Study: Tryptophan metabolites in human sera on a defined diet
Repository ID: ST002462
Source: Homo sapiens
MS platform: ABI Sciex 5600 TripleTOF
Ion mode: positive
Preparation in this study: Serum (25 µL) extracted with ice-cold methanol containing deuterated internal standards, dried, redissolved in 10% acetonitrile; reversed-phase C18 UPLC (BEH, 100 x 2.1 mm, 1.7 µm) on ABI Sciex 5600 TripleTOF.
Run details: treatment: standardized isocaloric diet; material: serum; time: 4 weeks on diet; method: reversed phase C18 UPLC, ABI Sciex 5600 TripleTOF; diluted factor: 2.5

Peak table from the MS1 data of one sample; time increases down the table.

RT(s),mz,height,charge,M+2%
490,163.129,3.0e2,-,-
490,298.088,1.2e2,-,-
490,236.156,1.2e2,-,-
490,253.170,9.5e1,-,-
490,305.195,9.3e1,-,-
490,255.193,8.8e1,-,-
492,283.187,8.5e2,-,-
492,139.089,5.6e2,-,-
492,217.131,4.9e2,-,-
492,208.967,4.6e2,-,-
492,311.186,2.9e2,-,-
492,161.030,2.3e2,-,-
492,151.090,2.2e2,-,-
492,108.091,2.1e2,-,-
492,187.082,2.0e2,-,-
492,371.363,1.8e2,-,-
492,111.090,1.3e2,-,-
492,212.905,1.2e2,-,-
492,144.080,1.0e2,-,-
492,98.069,9.3e1,-,-
492,271.297,9.2e1,-,-
492,144.011,8.4e1,-,-
492,113.070,7.4e1,-,-
495,220.157,6.5e2,-,-
495,177.110,5.6e2,-,-
495,107.095,2.1e2,-,-
495,135.958,1.3e2,-,-
495,138.070,7.7e1,-,-
497,237.136,7.8e2,-,-
497,269.207,6.5e2,-,-
497,281.170,6.1e2,-,-
497,272.067,3.0e2,-,-
497,236.197,2.3e2,-,-
497,209.140,2.0e2,-,-
497,154.983,1.2e2,-,-
497,143.096,1.1e2,-,-
497,158.134,1.1e2,-,-
497,127.086,1.0e2,-,-
497,201.032,1.0e2,-,-
497,208.155,9.9e1,-,-
